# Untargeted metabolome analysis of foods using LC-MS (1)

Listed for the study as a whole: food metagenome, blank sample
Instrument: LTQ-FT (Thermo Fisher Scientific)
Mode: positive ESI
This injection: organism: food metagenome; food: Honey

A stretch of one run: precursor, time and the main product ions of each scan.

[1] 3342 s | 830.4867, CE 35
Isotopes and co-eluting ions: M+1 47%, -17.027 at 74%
   peak_mz  abundance
  813.1550        100
  812.2261         46
  794.7159         17
  782.7336          4
  768.3936         10
  766.6099          5
  755.4727          6
  740.3160         16
  729.1858          6
  704.1299          9
  669.3924          5
  668.5541          7
  651.3276         13
  650.6585          8
  628.0463         16
  619.1636          7
  592.2461          6
  554.6251          6
  504.2438          9
  489.0748         17
  476.2639         11
  471.1923          4
  453.2609         30
  407.4915          9

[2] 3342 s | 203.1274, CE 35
   peak_mz  abundance
  185.0106        100

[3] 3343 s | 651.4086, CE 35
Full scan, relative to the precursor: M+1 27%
   peak_mz  abundance
  636.7573         83
  633.1237         47
  615.0671         23
  591.2450         37
  570.5877         87
  561.3039         16
  554.5302         24
  553.2434         17
  539.2968         20
  532.2741         35
  514.0067         14
  503.4028          6
  490.3379         46
  481.2781         11
  479.7762         36
  471.4290         16
  463.2889          7
  431.3297         17
  429.0737          9
  416.0829         19
  414.4489         20
  407.6913         17
  392.8093         14
  373.2959        100
  309.1968         28
  305.1360         13
  232.0496         18
  229.2616         20

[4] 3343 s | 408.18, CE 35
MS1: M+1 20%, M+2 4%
   peak_mz  abundance
  390.2095         44
  389.4093         10
  348.1652          7
  256.1201        100
  255.1083         38
  242.1006          8
  238.0640         41
  210.0800          9

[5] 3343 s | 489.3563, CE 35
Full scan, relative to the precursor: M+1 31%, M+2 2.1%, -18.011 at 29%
   peak_mz  abundance
  472.1812        100
  454.2302         47
  445.4835          4
  436.2843          7
  431.1870          4
  408.1602         18
  400.2820          6
  364.1285          6
  310.2283          4
  283.0570          5
  188.2253          6

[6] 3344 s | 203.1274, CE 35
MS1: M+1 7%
   peak_mz  abundance
  184.9828        100

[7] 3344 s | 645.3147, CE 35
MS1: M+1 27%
   peak_mz  abundance
  443.3493        100

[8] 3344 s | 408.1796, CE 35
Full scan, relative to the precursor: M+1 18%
   peak_mz  abundance
  390.2444         31
  389.4069         13
  372.2704          6
  371.3365          5
  256.1970        100
  255.0845         34
  242.1099          5
  238.1469         38
  210.1504          8

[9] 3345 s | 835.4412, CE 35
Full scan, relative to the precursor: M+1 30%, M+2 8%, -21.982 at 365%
   peak_mz  abundance
  820.3509          5
  816.7300         10
  805.6268          4
  799.3121          9
  789.2197          5
  727.1210          5
  633.5471         10
  617.5149          5
  512.0346          4
  347.1962        100

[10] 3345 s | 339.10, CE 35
   peak_mz  abundance
  330.1746         34
  321.2722        100
  320.2709         13
  319.2217          6
  311.2819         12
  303.2856         49
  295.3095          6
  293.2148         18
  266.9504         10
  257.2239         17
  249.1189         27
  223.1671          6
  213.0916          6
  203.2035          6
  201.0982          5
  193.9969          9
  158.0920          5
  110.8645          8

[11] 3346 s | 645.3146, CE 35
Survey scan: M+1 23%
   peak_mz  abundance
  443.2345        100

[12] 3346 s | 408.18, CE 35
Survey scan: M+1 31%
   peak_mz  abundance
  390.2749         33
  389.6617         13
  372.1278          6
  348.2267          6
  256.1708        100
  255.1019         36
  242.1516          6
  238.1094         38
  230.2172          5
  210.0436         11

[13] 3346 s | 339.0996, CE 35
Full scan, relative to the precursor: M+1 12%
   peak_mz  abundance
  322.3825          6
  321.2538        100
  320.3804         16
  311.3237          6
  307.1978          5
  303.2626         13
  298.0444         17
  295.1845         16
  293.1124         27
  281.1921          5
  278.9737         10
  257.1671          6
  253.2086          5
  251.1949          6
  237.9628          7
  237.0768          6
  147.0883          5

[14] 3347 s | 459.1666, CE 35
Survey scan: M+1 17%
   peak_mz  abundance
  441.2302        100
  440.3095         30
  257.1487         18
  239.0664          7

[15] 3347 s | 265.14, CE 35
   peak_mz  abundance
  247.0578        100
  229.1015         50
  219.0932         18
  209.1051         82
  207.0452          6
  205.0392         64
  201.1906         27
  191.1238          9
  187.1368         14
  185.1401          6
  181.0979         21
  177.1759          6
  173.1504          7
  162.9978         16
  161.0826          6
  153.0436          6
  151.0337         12
  134.9971          4

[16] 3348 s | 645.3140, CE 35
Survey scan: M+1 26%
   peak_mz  abundance
  443.3120        100

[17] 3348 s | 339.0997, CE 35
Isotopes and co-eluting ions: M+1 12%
   peak_mz  abundance
  330.0399         14
  322.0532          6
  321.2089        100
  311.3864          6
  303.2580         12
  295.2126         10
  293.2578         43
  281.0580          4
  279.2818          4
  277.2881          8
  263.1625          8
  260.2684          4
  251.2317          6
  249.8499          6
  249.1950         12
  247.0778          6
  245.1431          6
  241.1506          4
  239.0696          5
  235.1389          4
  221.2401          8
  218.9119          6
  207.1840          8
  181.0682          6
  177.2240          7
  149.0284          6

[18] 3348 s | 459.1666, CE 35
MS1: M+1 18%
   peak_mz  abundance
  441.2729        100
  440.2158         24
  257.0450         26
  239.1345          6

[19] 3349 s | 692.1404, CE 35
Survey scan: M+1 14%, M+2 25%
   peak_mz  abundance
  673.9681        100
  662.3976          5
  661.7585         23
  660.4333          8
  656.2924         10
  654.1224          5
  644.1196         79
  632.9587         14
  632.0787         11
  625.8360          9
  614.1056         11
  612.6793          4
  601.9011         19
  583.9766         82
  576.0604          5
  573.4708          7
  572.3344          8
  571.5693         17
  514.1874         73
  513.3263         19
  512.0909         52
  496.4547          4
  489.7938         50
  472.1378         10
  442.1793          9
  419.4341          4
  398.7773          4

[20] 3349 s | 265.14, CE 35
   peak_mz  abundance
  247.0674        100
  229.1284         21
  219.0766         22
  208.9761         63
  205.0488         57
  201.1087         17
  191.1061          8
  189.0427          5
  187.1393         13
  180.9469         24
  177.1540          5
  173.0656          6
  163.0602         17
  152.9496          5
  151.0819         17
  144.9912          5

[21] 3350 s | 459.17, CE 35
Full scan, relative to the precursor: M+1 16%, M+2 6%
   peak_mz  abundance
  441.2174        100
  440.1993         58
  257.1199         24
  238.9561          6

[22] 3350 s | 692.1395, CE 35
   peak_mz  abundance
  674.1447        100
  673.4495          8
  662.0609         39
  656.1363          8
  644.0447         48
  637.4865          4
  633.0479         15
  631.8412         13
  614.0692         16
  601.8842          5
  584.0184         78
  572.0330         23
  529.5042          9
  514.2443         65
  513.1841         28
  512.2023         57
  511.2964          6
  493.3544          4
  489.9803         31
  489.1741          6
  472.0605         10
  441.7923          7

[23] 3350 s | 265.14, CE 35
   peak_mz  abundance
  247.1266        100
  229.0890         37
  219.1012         19
  209.1109         99
  207.1149          4
  205.0520         70
  201.1661         24
  191.1132          5
  187.1157         11
  185.1740          8
  181.0477         18
  177.1525          7
  173.2220          7
  162.8965         11
  159.1244          8
  152.9457          7
  150.9965         10

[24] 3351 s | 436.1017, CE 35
   peak_mz  abundance
  418.0513        100
  399.9972          6
  387.9710          5
  369.7949          5
  346.0019         17
  316.1070         24

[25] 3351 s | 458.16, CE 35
   peak_mz  abundance
  441.1458          6
  440.1031        100

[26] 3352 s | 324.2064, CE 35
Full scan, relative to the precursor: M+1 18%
   peak_mz  abundance
  268.2325        100
  212.0730          5

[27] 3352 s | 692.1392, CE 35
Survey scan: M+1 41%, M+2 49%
   peak_mz  abundance
  674.0860        100
  663.3563          4
  661.9786         19
  644.0300         49
  642.7206          6
  641.7896         14
  634.3050          6
  632.9911          6
  632.0967         11
  626.0364          4
  613.8826         17
  583.9186         72
  571.8532         48
  514.2842         52
  513.4916         27
  512.2482         44
  489.9429         78
  472.0059          4
  453.8755          5
  452.4141         23
  442.0013         23
  429.7368         11
  328.2212          8
  293.2216          5

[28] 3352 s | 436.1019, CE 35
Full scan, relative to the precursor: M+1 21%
   peak_mz  abundance
  418.0954        100
  400.1324         10
  388.1189          5
  376.2779          4
  346.0854         23
  316.0426         21

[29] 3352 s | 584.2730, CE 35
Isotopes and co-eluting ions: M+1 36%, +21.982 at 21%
   peak_mz  abundance
  438.3573        100
  420.2961         92

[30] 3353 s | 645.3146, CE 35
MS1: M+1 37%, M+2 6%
   peak_mz  abundance
  628.4168          7
  619.0014          5
  556.2894          4
  484.3662         17
  466.3448          6
  452.3593          8
  444.3011        100
  443.2527         66

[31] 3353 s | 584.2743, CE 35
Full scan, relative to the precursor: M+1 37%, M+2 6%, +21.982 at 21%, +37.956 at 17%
   peak_mz  abundance
  566.0456          4
  438.2988        100
  420.2847         83
  275.2746          6

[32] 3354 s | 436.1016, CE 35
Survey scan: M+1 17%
   peak_mz  abundance
  418.0736        100
  388.0085         11
  376.0234          7
  369.7639          5
  346.0736         25
  316.0882         24

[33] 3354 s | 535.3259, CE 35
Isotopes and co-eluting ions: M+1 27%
   peak_mz  abundance
  526.5648          6
  518.5386         25
  517.5016        100
  504.8968          5
  501.1210          7
  499.3183         87
  492.3332         46
  490.0863         19
  470.8319         10
  451.2160         25
  363.3536         17
  351.1465         29
  348.3234          8
  337.2032          6
  238.9836         12

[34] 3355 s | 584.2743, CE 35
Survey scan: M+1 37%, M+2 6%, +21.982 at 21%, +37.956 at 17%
   peak_mz  abundance
  567.2603          6
  465.2534          5
  439.3898         83
  438.2951         49
  421.3193        100
  420.3316         54
  275.2163          8

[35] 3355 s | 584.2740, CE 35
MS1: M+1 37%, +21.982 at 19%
   peak_mz  abundance
  438.2933         95
  420.3112        100
  275.2005          4

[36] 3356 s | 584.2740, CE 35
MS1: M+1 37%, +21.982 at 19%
   peak_mz  abundance
  567.4047          4
  439.3893         99
  438.3148         66
  421.4378        100
  420.3817         74

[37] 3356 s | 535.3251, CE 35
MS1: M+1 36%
   peak_mz  abundance
  526.7090         12
  518.3113         21
  517.3072        100
  512.1559         28
  506.7545         11
  499.4102         45
  495.8919         24
  489.4839         64
  487.3725         17
  478.2968         13
  471.1727         13
  462.2888         14
  454.3942         22
  446.7789         40
  445.5187         11
  431.1631          9
  418.0294         24
  415.2780         29
  401.1298         17
  378.3839         43
  373.3712          9
  351.3181         19
  339.0026          9
  312.1358         10
  291.1654          9
  276.8784         18
  261.3056         17
  252.1306         14

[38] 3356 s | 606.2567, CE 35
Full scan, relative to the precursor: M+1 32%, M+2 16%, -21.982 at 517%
   peak_mz  abundance
  588.2578         15
  461.3557         37
  460.3240        100
  443.4066          5
  442.1627         14
  403.2133          5

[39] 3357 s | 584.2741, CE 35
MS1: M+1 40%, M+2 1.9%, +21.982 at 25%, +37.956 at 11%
   peak_mz  abundance
  439.3802        100
  438.2699         52
  421.4192         88
  420.2820         44

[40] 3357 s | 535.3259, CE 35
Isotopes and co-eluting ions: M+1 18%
   peak_mz  abundance
  518.3895         38
  517.1698        100
  507.3951          9
  505.0534         41
  503.3280         26
  499.7620         34
  499.1056         34
  488.9566         43
  480.7590         12
  472.4391         12
  471.5643         12
  457.0804         14
  453.1911         22
  449.9462          8
  445.6749         14
  439.1173         46
  421.4798         45
  409.2360         10
  403.3495         13
  378.0743         12
  373.0765         11
  365.2657         12
  351.8553         10
  334.8977         15
  333.0413         24
  313.3068         15
  257.0406         13
  253.1102         12

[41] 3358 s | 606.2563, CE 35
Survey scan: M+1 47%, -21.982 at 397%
   peak_mz  abundance
  588.3940          6
  461.3598         23
  460.3159        100
  442.3859          5
  403.1812          6
  314.1516          6

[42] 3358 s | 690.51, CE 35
   peak_mz  abundance
  673.3906         10
  672.1253         64
  659.9246         35
  657.8384         16
  654.2349        100
  652.2516         13
  642.1044         31
  637.3851          9
  631.9119         10
  612.5266         32
  609.1849          9
  590.9506         14
  581.8873         73
  544.2681         16
  529.4771         15
  528.1404         34
  526.3873         14
  514.2792         21
  513.1531         12
  512.2748         46
  511.1329         18
  510.0970         69
  509.2448         10
  496.4219         20
  484.9322         10
  469.0142         11
  368.2991         23
  327.9848         17

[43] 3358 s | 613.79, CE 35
   peak_mz  abundance
  596.3782         36
  595.1786        100
  591.7435          9
  582.9296         13
  581.8440         26
  578.6356         15
  576.9805         31
  571.3779         10
  569.7056         10
  567.9555         16
  553.0483         16
  533.3773         24
  531.2282         14
  516.7118         11
  497.2571         22
  494.0204         12
  472.1180         11
  466.3917          9
  452.2632         17
  443.2234         21
  434.4880         15
  433.3885         19
  420.4310          9
  412.1584         15
  384.9278         15
  379.2878         10
  368.3149         20
  349.3020         14

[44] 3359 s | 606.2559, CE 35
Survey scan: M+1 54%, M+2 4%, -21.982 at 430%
   peak_mz  abundance
  461.4205         36
  460.3417        100
  458.1907          4
  403.3027          6
  314.2886          8

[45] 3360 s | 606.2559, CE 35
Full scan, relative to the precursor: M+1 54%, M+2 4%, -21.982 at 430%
   peak_mz  abundance
  589.3284          4
  462.4042          6
  461.4212         27
  460.3635        100
  314.2416          8

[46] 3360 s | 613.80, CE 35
   peak_mz  abundance
  600.6946         70
  596.2630         92
  595.4555        100
  582.1136         55
  578.1285         50
  571.9424         23
  570.4516         24
  554.1915         17
  553.2797         19
  551.6263         17
  541.5726         27
  540.3011         17
  533.3418         19
  529.2326         16
  507.3310         16
  484.3080         21
  467.4972         26
  457.3307         44
  449.3931         50
  440.0195         16
  437.3265         20
  421.1609         20
  382.1968         20
  368.0345         39
  330.9564         31
  305.2958         28
  261.2063         14
  232.2386         22

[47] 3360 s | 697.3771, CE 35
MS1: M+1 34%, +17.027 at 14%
   peak_mz  abundance
  689.0541         23
  687.7162         33
  680.4706         20
  679.2397        100
  676.7425         19
  661.1715          8
  659.1658          5
  655.1446          5
  636.4787         15
  632.6418          7
  607.6009          7
  601.9232          7
  600.8906         11
  599.0558         28
  594.8851          4
  592.1301          4
  589.6039          6
  571.5660          7
  546.5206          7
  535.1101         13
  507.2863         14
  495.1196         43
  441.0532          8
  409.1958          7
  236.0328          5

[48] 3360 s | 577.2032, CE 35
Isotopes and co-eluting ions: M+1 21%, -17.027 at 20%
   peak_mz  abundance
  568.8228         25
  563.1771          6
  559.2476        100
  558.5693          6
  545.2216          7
  541.9406         20
  540.7015          5
  534.2973          6
  529.1788          6
  523.2189          8
  517.2413         17
  507.1445         11
  493.4788         10
  479.2203          7
  462.6547         13
  455.0506         29
  450.0455         13
  449.4294          9
  431.1733         24
  429.1852         14
  424.3997         12
  414.8868         19
  396.1523          8
  383.3526         16
  381.2599         25
  380.2724         16
  374.2900          6
  301.3046          6

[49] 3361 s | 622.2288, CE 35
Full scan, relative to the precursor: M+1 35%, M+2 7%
   peak_mz  abundance
  604.1902         21
  603.3722        100
  591.6652         57
  580.3211         28
  538.9030         82
  537.5542         25
  460.1127         31
  334.0969         21

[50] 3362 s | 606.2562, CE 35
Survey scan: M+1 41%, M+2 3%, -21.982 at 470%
   peak_mz  abundance
  588.5022          5
  462.4852          5
  461.3619         37
  460.3004        100
  444.8661          6
  403.3033         10
  314.2281         11

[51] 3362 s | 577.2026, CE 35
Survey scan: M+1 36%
   peak_mz  abundance
  560.3878         28
  559.5468         65
  558.8976         31
  558.0359         20
  553.4940         30
  549.0648         11
  541.7885         57
  540.6129         61
  535.9407         18
  534.1060         14
  531.3546         23
  529.7979         67
  520.8046         65
  519.9352         12
  515.5036         87
  495.1595         33
  494.3677         26
  486.8409         19
  477.2103         68
  448.0894         44
  413.0784        100
  410.1265         57
  391.1492         50
  379.0171         12
  350.8978          8
  295.3649         13
  225.2361         38
